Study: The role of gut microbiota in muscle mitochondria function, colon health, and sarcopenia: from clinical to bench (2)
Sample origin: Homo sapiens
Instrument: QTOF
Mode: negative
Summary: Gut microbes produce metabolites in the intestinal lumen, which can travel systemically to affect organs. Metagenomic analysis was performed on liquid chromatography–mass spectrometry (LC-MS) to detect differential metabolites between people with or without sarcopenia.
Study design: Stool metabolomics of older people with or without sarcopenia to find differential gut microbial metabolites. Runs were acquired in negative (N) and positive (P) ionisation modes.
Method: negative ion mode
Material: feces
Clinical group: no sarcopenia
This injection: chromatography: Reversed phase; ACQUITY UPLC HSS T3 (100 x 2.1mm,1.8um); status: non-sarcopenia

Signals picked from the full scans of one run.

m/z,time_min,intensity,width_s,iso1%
101.061,2.52,5.9e2,3,-
228.088,2.52,3.2e2,2,-
188.036,2.53,1.3e3,4,-
384.934,2.53,4.1e2,25,-
95.051,2.54,3.1e2,2,-
327.876,2.55,1.4e3,3,-
247.910,2.55,6.6e2,2,-
286.984,2.55,3.7e2,2,-
206.007,2.55,3.6e2,2,-
279.967,2.55,3.1e2,3,-
166.865,2.55,2.6e2,4,-
329.871,2.56,1.3e3,3,-
167.035,2.56,8.0e2,3,-
307.895,2.56,5.5e2,4,-
355.150,2.56,4.4e2,3,-
95.014,2.56,4.3e2,3,-
309.891,2.56,4.1e2,3,-
293.100,2.56,3.6e2,2,-
211.933,2.56,8.9e2,3,-
331.870,2.56,5.4e2,2,-
139.040,2.56,4.8e2,2,-
163.004,2.56,4.3e2,4,-
295.894,2.56,4.1e2,2,-
249.907,2.56,3.4e2,2,-
189.076,2.60,1.2e3,3,-
167.908,2.61,2.4e2,2,-
85.066,2.63,4.0e2,4,-
981.016,2.64,4.4e2,108,-
130.943,2.64,3.4e2,17,-
192.958,2.65,9.6e2,34,-
187.861,2.65,6.4e2,54,-
145.862,2.65,4.9e2,50,-
249.088,2.66,1.0e3,3,-
184.884,2.66,5.0e2,29,-
217.863,2.66,3.5e2,4,-
197.903,2.66,6.4e2,80,-
393.892,2.66,2.8e2,3,-
227.103,2.67,6.5e2,4,-
167.881,2.67,2.8e2,5,-
167.071,2.68,5.6e2,3,-
214.879,2.68,3.5e2,19,-
255.935,2.68,3.3e2,13,-
217.859,2.69,2.9e2,7,-
115.040,2.69,2.4e2,4,-
317.928,2.70,8.5e2,2,-
458.261,2.71,4.9e2,2,-
145.051,2.72,5.0e2,3,-
201.025,2.73,3.8e2,9,-
121.923,2.73,3.3e2,6,-
119.037,2.73,3.0e2,3,-
245.895,2.74,4.5e2,31,-
185.875,2.75,3.8e2,14,-
363.941,2.76,2.8e2,5,-
203.833,2.76,2.7e2,4,-
146.939,2.76,2.6e2,2,-
358.197,2.78,3.5e2,2,-
226.036,2.79,6.3e2,2,-
119.948,2.79,5.2e2,49,-
341.891,2.79,4.6e2,2,-
151.040,2.79,3.8e2,3,-
166.866,2.79,3.3e2,5,-
433.113,2.81,6.6e2,2,-
167.908,2.81,3.5e2,4,-
393.893,2.81,2.9e2,6,-
194.928,2.81,1.2e3,126,-
213.076,2.82,4.8e2,2,-
185.082,2.82,3.2e2,15,-
514.892,2.82,3.0e2,5,-
1036.992,2.82,2.7e2,4,-
145.051,2.83,4.1e2,2,-
955.968,2.83,3.2e2,9,-
225.929,2.85,1.2e3,105,-
201.025,2.85,3.9e2,12,-
141.841,2.85,3.7e2,4,-
146.938,2.85,3.0e2,3,-
138.056,2.86,7.9e2,2,-
143.991,2.86,2.8e2,4,-
166.833,2.86,2.6e2,6,-
358.197,2.87,5.0e2,3,-
215.905,2.87,3.1e2,2,-
201.077,2.88,5.2e2,3,-
97.961,2.88,3.6e2,5,-
157.087,2.88,3.1e2,3,-
157.863,2.88,3.0e2,3,-
177.845,2.89,9.7e2,142,-
187.098,2.89,4.6e2,56,-
186.883,2.89,3.7e2,19,-
983.989,2.89,2.8e2,7,-
166.865,2.90,2.8e2,4,-
504.176,2.91,6.2e2,3,-
203.092,2.91,4.4e2,2,-
213.076,2.91,1.0e3,3,-
169.087,2.91,4.6e2,2,-
119.037,2.91,4.2e2,7,-
178.951,2.91,3.2e2,4,-
194.956,2.93,4.0e2,26,-
305.066,2.95,6.6e2,8,-
344.182,2.95,4.4e2,4,-
1036.991,2.95,2.7e2,5,-
181.014,2.96,4.0e2,12,-
